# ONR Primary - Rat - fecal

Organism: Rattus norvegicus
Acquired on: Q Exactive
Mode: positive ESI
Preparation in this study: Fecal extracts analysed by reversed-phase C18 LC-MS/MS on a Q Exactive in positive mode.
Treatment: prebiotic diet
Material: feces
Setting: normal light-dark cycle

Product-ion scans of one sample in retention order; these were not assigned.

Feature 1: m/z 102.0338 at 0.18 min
56.9653 0.20
60.0450 0.03
60.9582 0.04
71.9522 0.17
74.0603 0.05
84.9599 1.00
97.0078 0.07

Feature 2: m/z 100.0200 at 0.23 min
56.9653 0.09
58.9983 0.70
59.9991 0.04
77.0086 0.49
78.0094 0.03
82.0140 1.00
83.0145 0.05
95.0190 0.08

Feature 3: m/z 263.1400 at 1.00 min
82.0176 0.05
86.0965 1.00
88.0067 0.05
122.8375 0.05
150.0582 0.08
245.0928 0.11
263.1404 0.12

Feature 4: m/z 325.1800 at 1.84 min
101.0597 0.06
102.0283 0.05
207.1132 0.56
220.9008 0.07
325.1767 1.00

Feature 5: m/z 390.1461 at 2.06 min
74.9408 0.08
84.0812 0.07
257.0903 0.50
299.1004 0.12
390.1455 1.00

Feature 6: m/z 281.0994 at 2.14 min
50.0333 0.05
86.0971 0.08
104.0332 0.07
146.8956 0.07
149.0605 0.14
281.0969 1.00

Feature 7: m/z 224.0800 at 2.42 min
67.0547 0.08
125.0154 0.87
151.0312 0.02
163.0308 0.11
177.0914 0.04
179.0624 0.60
189.0467 0.07
206.0732 0.13
207.0575 1.00
208.0603 0.02

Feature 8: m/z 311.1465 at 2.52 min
70.0656 0.03
81.0705 0.04
86.0971 0.04
89.0600 0.03
107.0494 0.03
133.0657 0.04
133.1016 0.05
157.1027 0.03
197.1324 0.04
229.1231 0.03
265.1940 0.03
292.1519 0.05
293.1348 0.04
311.1462 1.00

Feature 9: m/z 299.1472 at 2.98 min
81.0704 0.08
95.0855 0.10
107.0857 0.13
109.1014 0.10
121.1011 0.10
145.1013 0.10
157.1014 0.14
159.1165 0.11
175.1120 0.09
197.1333 0.08
202.0834 0.09
228.1132 0.08
253.1951 0.12
299.1449 1.00

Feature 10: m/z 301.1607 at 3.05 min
95.0857 1.00
107.0856 0.76
131.0859 0.92
132.0811 0.68
133.1013 0.71
134.0965 1.00
147.0810 0.65
159.1166 0.94
161.0963 0.82
189.0914 0.72
255.1741 0.70
273.1588 0.66
283.1426 0.91
283.2060 0.97

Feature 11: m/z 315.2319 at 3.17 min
81.0702 0.28
93.0698 0.18
107.0856 0.22
119.0858 0.17
133.1013 0.20
145.1014 0.26
147.1169 0.20
157.1014 0.18
159.1169 0.27
171.1167 0.18
269.1907 0.35
279.2111 0.25
297.2213 0.77
315.2292 1.00

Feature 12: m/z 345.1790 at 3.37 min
116.1068 0.02
178.0841 0.11
190.0841 0.21
202.0839 0.10
327.1678 1.00
328.1722 0.08
345.1780 0.70
